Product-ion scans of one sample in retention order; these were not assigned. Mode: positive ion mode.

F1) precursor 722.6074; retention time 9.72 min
strong (>30%): 283.263 720.637
medium (5-30%): 115.111 117.093 173.153 231.192 269.717 284.263 285.268 381.116 714.035 714.544 718.624 719.622

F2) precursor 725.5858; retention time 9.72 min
strong (>30%): 722.551 723.055 723.559 725.587
medium (5-30%): 115.111 283.267 284.265 381.123 714.034 714.543 715.548 721.555 722.677 724.027

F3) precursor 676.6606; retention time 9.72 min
strong (>30%): 337.105 365.136
medium (5-30%): 283.265 284.265 307.264 309.279 338.104 366.138 639.558
weak (<5%): 184.783 367.133 383.138 640.551 673.486

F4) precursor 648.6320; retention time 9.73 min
strong (>30%): 255.233 337.104
medium (5-30%): 208.133 256.233 308.260 309.277 338.108 339.111 340.786 623.147
weak (<5%): 221.111 279.238 381.342 647.113

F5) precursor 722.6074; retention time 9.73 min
strong (>30%): 283.262 720.633
medium (5-30%): 115.109 173.152 284.261 291.212 337.107 381.108 382.114 714.045 714.555 719.627 720.506 720.548

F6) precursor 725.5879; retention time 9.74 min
strong (>30%): 722.550 723.049 725.582
medium (5-30%): 115.113 117.091 173.154 233.169 284.267 381.110 714.037 714.534 721.630 723.555 724.047

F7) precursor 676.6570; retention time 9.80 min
strong (>30%): 337.106 365.137
medium (5-30%): 283.264 284.269 309.266 338.107 366.140
weak (<5%): 216.927 243.939 277.225 281.250 321.248 413.328 674.594

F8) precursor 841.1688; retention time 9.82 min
strong (>30%): 838.630 839.134 839.637
medium (5-30%): 97.061 115.113 159.138 173.152 216.927 231.195 269.247 270.249 429.289 446.901 788.560

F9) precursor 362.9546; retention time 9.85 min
strong (>30%): 105.033 163.076 164.081
medium (5-30%): 104.920 158.963 162.019 165.078 192.945 193.852 213.015 226.950 247.823 289.883 296.975

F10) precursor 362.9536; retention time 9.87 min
strong (>30%): 163.075 164.078
medium (5-30%): 105.034 106.037 130.997 158.963 165.075 201.046 226.949 227.946 317.294 335.111 361.090

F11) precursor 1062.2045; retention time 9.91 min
strong (>30%): 141.114
medium (5-30%): 93.085 112.087 136.065 142.114 143.115 236.918 288.916 337.105 409.082 747.702 866.541 957.256 1018.633

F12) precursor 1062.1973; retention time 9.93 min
strong (>30%): 141.113
medium (5-30%): 112.086 142.116 363.167 448.840 560.103
weak (<5%): 248.176 344.871 416.065 433.940 690.162 802.873 932.557 1000.243

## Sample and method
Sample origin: Homo sapiens
Mass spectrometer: maXis
Material: skin swab
Study: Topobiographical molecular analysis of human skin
